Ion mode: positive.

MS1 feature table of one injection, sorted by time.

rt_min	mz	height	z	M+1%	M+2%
12.54	139.021	1.0e1	-	-	-
12.55	101.007	5.1e0	-	-	-
12.56	139.990	4.9e1	-	-	-
12.57	254.919	1.3e1	-	-	-
12.58	179.005	1.2e1	-	-	-
12.60	101.506	1.1e1	-	-	-
12.61	143.962	6.2e1	-	-	-
12.61	172.985	1.3e1	-	-	-
12.62	100.014	1.4e1	-	-	-
12.62	113.019	3.9e1	-	-	-
12.62	301.127	2.0e1	-	-	-
12.64	111.523	6.9e1	-	-	-
12.65	108.028	1.2e1	-	-	-
12.66	115.967	1.8e1	-	-	-
12.68	223.992	8.2e1	-	-	-
12.68	117.963	8.1e0	-	-	-
12.69	139.990	5.5e1	-	-	-
12.69	113.967	2.7e1	-	-	-
12.69	178.996	1.9e1	-	-	-
12.70	385.288	1.7e1	-	-	-
12.71	148.960	9.6e0	-	-	-
12.71	119.013	9.1e0	-	-	-
12.72	101.070	2.7e1	-	-	-
12.72	114.021	7.3e0	-	-	-
12.72	139.045	5.6e0	-	-	-
12.73	187.992	1.5e1	-	-	-
12.74	144.977	1.4e1	-	-	-
12.74	101.504	1.0e1	-	-	-
12.76	159.973	1.1e1	-	-	-
12.76	173.005	6.3e0	-	-	-
12.77	128.948	1.8e1	-	-	-
12.78	172.973	1.5e1	-	-	-
12.78	100.017	1.4e1	-	-	-
12.79	140.952	2.4e1	-	-	-
12.79	139.988	5.1e1	-	-	-
12.79	109.523	9.1e0	-	-	-
12.80	284.920	1.9e1	-	-	-
12.81	154.966	5.3e1	-	-	-
12.81	113.015	4.4e1	-	-	-
12.84	152.989	8.1e0	-	-	-
12.84	101.075	3.4e1	-	-	-
12.84	151.973	8.1e0	-	-	-
12.86	154.978	7.5e1	-	-	-
12.86	113.019	4.5e1	-	-	-
12.86	137.963	1.2e1	-	-	-
12.86	274.905	7.1e0	-	-	-
12.88	195.990	3.5e1	-	-	-
12.88	100.013	1.4e1	-	-	-
12.89	125.963	1.7e1	-	-	-
12.89	166.984	1.6e1	-	-	-
12.89	178.984	1.1e1	-	-	-
12.90	101.068	3.5e1	-	-	-
12.90	193.004	1.0e1	-	-	-
12.92	142.996	1.9e1	-	-	-
12.92	126.968	1.4e1	-	-	-
12.93	101.007	1.4e1	-	-	-
12.94	183.968	2.0e1	-	-	-
12.94	130.978	1.8e1	-	-	-
12.97	139.991	4.1e1	-	-	-
12.97	137.984	1.3e1	-	-	-
12.98	186.980	9.3e1	-	-	-
12.98	143.964	6.1e1	-	-	-
12.98	272.904	7.1e0	-	-	-
12.99	166.960	1.5e1	-	-	-
12.99	270.884	6.1e0	-	-	-
13.00	172.979	1.7e1	-	-	-
13.00	124.960	1.4e1	-	-	-
13.00	138.980	1.0e1	-	-	-
13.01	285.923	9.1e0	-	-	-
13.01	474.393	5.1e0	-	-	-
13.01	140.951	2.7e1	-	-	-
13.03	195.995	3.8e1	-	-	-
13.03	108.021	1.4e1	-	-	-
13.03	125.957	1.3e1	-	-	-
13.04	289.901	7.1e0	-	-	-
13.05	100.510	5.9e1	1	14	-
13.06	144.994	1.4e1	-	-	-
13.06	299.912	7.1e0	-	-	-
13.06	128.956	9.5e0	-	-	-
13.07	185.990	1.6e1	-	-	-
13.08	108.970	1.0e1	-	-	-
13.10	158.967	7.9e1	-	-	-
13.10	124.967	1.0e1	-	-	-
13.10	111.972	9.7e0	-	-	-
13.11	153.981	2.1e1	-	-	-
13.11	145.947	1.9e1	-	-	-
13.12	140.958	3.4e1	-	-	-
13.12	113.018	4.9e1	-	-	-
13.13	111.522	9.2e1	-	-	-
13.15	100.513	5.8e1	-	-	-
13.15	196.001	4.3e1	-	-	-
13.16	108.025	1.7e1	-	-	-
13.16	130.019	6.1e0	-	-	-
13.17	172.983	1.5e1	-	-	-
13.17	101.517	1.1e1	-	-	-
13.17	112.520	4.7e1	-	-	-
13.19	126.966	1.3e1	-	-	-
13.20	256.899	1.7e1	-	-	-
13.20	129.047	1.0e1	-	-	-
13.21	159.971	1.3e1	-	-	-
